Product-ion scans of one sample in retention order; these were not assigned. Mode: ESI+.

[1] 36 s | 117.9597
58.0649, 100
59.0727, 64
59.9300, 4
76.9326, 10
94.9432, 6

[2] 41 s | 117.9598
58.0649, 100
58.9324, 3
58.9975, 4
59.0727, 65
59.9300, 13
76.9326, 29
94.9432, 15
100.0240, 4

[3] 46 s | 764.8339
90.9765, 12
158.9637, 8
220.9346, 36
226.9516, 13
288.9220, 100

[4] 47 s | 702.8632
90.9712, 7
90.9783, 47
158.9672, 49
226.9172, 3
226.9287, 8
226.9565, 100

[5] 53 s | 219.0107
61.0099, 98
63.0057, 5
98.9545, 5
116.9649, 35
130.9803, 60
143.9816, 6
144.9958, 45
156.9955, 9
157.0094, 4
159.0054, 100

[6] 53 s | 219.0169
61.0104, 100
98.9552, 14
112.9709, 15
116.9658, 29
126.9866, 6
130.9815, 54
140.9959, 19
144.9971, 37
156.9970, 10
159.0072, 75

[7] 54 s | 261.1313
61.0103, 43
79.0208, 36
106.9252, 16
124.9360, 24
146.9564, 9
152.9502, 15
154.9464, 100
174.9514, 62
192.9618, 58
261.1313, 15

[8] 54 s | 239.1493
61.0103, 100
63.0062, 7
89.0593, 7
90.9144, 4
108.9249, 5
116.9657, 4
118.9625, 3
136.9198, 14
151.9434, 5
178.9653, 17

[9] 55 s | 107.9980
55.9342, 13
56.9646, 5
62.0182, 56
62.9896, 16
71.9290, 100
72.9368, 19
86.0032, 5
89.9396, 6
90.9473, 9

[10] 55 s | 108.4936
55.9342, 13
61.0103, 3
62.0182, 51
62.9896, 17
71.9290, 100
72.9295, 6
72.9368, 18
87.0011, 4
89.9395, 5
90.9474, 11

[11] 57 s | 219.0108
61.0104, 92
98.9555, 28
112.9712, 30
116.9661, 57
126.9869, 17
130.9818, 100
140.9961, 12
144.9977, 75
156.9976, 20
159.0114, 75

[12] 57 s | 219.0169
61.0105, 84
98.9555, 27
112.9713, 30
116.9662, 57
126.9869, 15
130.9819, 100
140.9962, 12
144.9977, 75
156.9976, 19
159.0114, 73

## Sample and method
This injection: run type: blank; method: Orbitrap ID-X, LC-MS/MS
Title: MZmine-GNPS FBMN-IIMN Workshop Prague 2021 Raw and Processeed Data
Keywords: Workshop, Test-Data, Non-targeted LC-MS/MS, Pepper
